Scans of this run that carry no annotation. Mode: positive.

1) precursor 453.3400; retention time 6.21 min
strong (>30%): 112.9079 118.8563 121.1085 127.0780 156.9632 277.1560 313.1786 438.2902 450.2768 450.3015

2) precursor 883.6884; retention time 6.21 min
strong (>30%): 137.1327 158.0927 165.0892 219.0594 224.0794 386.2629 556.5622 613.2366 615.3461 880.5117

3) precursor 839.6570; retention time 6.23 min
strong (>30%): 121.1012 339.1861 366.1263 467.3788 551.3159 564.3110 711.5029 836.5604 837.5499 837.5625

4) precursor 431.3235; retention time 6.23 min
strong (>30%): 137.1001 149.1276 311.2892 411.3592 422.3764 428.2761 428.7634 429.3143
medium (5-30%): 185.1650 187.1567

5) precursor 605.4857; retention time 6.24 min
strong (>30%): 131.0790 133.0642 175.1085 206.1153 332.2236 333.1577 337.1055 477.2450 565.3541 603.3848

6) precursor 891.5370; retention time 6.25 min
strong (>30%): 673.3319 691.3387 837.4099 838.4174 855.4261 856.4284 873.4337 874.4415
medium (5-30%): 687.3392 875.4434

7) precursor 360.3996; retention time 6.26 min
strong (>30%): 91.0526 268.2992
medium (5-30%): 107.0876 153.0655 161.1376 173.1389 269.3000 270.3008 281.7067 322.2988

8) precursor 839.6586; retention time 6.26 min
strong (>30%): 184.0856 199.0952 383.2027 449.2402 482.3106 541.3135 715.3613 836.5345 837.4116 837.5289

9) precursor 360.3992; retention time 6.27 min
strong (>30%): 91.0546 268.3005
medium (5-30%): 139.0535 156.9148 169.9017 232.1734 269.3025 340.2379
weak (<5%): 135.1004 267.7298

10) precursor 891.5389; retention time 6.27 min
strong (>30%): 211.0758 673.3250 674.3292 691.3362 837.4183 838.4250 855.4258 856.4241 873.4397 874.4365

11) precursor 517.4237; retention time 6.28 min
strong (>30%): 118.0879 122.1107 135.0865 164.9820 171.8852 235.2834 308.1946 424.1969 494.4258 515.3680

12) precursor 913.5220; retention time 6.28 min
strong (>30%): 133.1039 142.0760 260.1477 344.0043 384.2022 470.2764 679.4111 910.4238 911.4061 911.5282

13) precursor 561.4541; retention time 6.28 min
strong (>30%): 105.0685 161.0997 174.1411 189.1625 203.0747 261.1076 321.2448 465.2403 543.0825 559.3683

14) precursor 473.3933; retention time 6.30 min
strong (>30%): 105.0743 107.0861 119.0853 120.0168 129.0720 157.1044 334.7838 378.7803 438.2821 470.9495

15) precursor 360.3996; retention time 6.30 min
strong (>30%): 268.2981
medium (5-30%): 91.0539 141.0633 173.1389 197.8745 231.0598 269.3015 270.3173 290.1429 304.1827

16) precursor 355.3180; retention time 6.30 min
strong (>30%): 101.0451 107.0855 130.9379 131.0176 183.1196 196.8688 213.1256 213.1662 282.7289 353.2644

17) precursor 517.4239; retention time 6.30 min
strong (>30%): 121.0604 142.9995 149.1378 159.1196 203.0776 227.1247 313.1964 313.3301 331.2204 460.3423

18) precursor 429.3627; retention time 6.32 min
strong (>30%): 117.0696 203.1428 267.9479 275.0645 277.1164 280.8763 289.1243 297.1866 311.2920 349.0944

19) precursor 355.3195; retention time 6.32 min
strong (>30%): 95.0830 108.9933 137.8229 146.0956 153.0137 175.1148 178.0001 220.1380 298.9271 353.3503

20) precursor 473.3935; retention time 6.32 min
strong (>30%): 105.0327 109.1025 129.0680 173.0317 191.1467 207.0557 229.1956 240.1337 345.2485 457.2892

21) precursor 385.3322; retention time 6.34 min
strong (>30%): 110.9766 114.8518 140.9831 147.0803 149.0111 165.1252 213.1286 224.0468 289.1718 329.1320

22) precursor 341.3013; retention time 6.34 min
strong (>30%): 105.0329 107.0876 230.1268 298.9066
medium (5-30%): 89.1257 105.0662 175.0833 215.1539 234.9695 327.1472

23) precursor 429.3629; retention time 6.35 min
strong (>30%): 103.0439 142.0755 146.9790 148.9334 174.1268 183.1116 193.2004 197.1368 199.8741 227.1830

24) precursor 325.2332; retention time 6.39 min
strong (>30%): 122.1042 174.1400 191.9696 228.9760 251.0810 263.9980 269.1367 269.1701 279.1627 279.2259

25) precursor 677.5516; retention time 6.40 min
strong (>30%): 184.0749 265.1414 325.2025 361.1946 365.1310 375.2529 376.2536 493.3215 523.3344 675.4406

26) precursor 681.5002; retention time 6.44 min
strong (>30%): 184.0798 227.1209 239.1825 303.1778 351.2449 677.4788 677.4909 678.4768 679.4215 679.4754

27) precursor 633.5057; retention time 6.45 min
strong (>30%): 136.1426 173.0945 215.1509 219.0860 234.9329 247.1358 266.1671 375.2576 631.3859 631.4329

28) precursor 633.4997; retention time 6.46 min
strong (>30%): 317.1688 319.1880 576.4158 630.3992 631.4180
medium (5-30%): 207.0556 229.1925 249.1185 301.1797 617.4169

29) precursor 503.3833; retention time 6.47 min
strong (>30%): 501.3363 501.3795
medium (5-30%): 136.9046 155.0878 158.1078 164.0663 175.7996 233.1250 443.3338 499.8884

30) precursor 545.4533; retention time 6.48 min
strong (>30%): 93.0771 126.0646 137.1421 175.1201 187.1457 217.1576 249.1050 363.2572 367.3619 543.3453

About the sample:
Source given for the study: LapTop
Mass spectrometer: maXis
Study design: 47 runs from 96-well plate positions, measured on a maXis instrument.
Project: LapTop v2
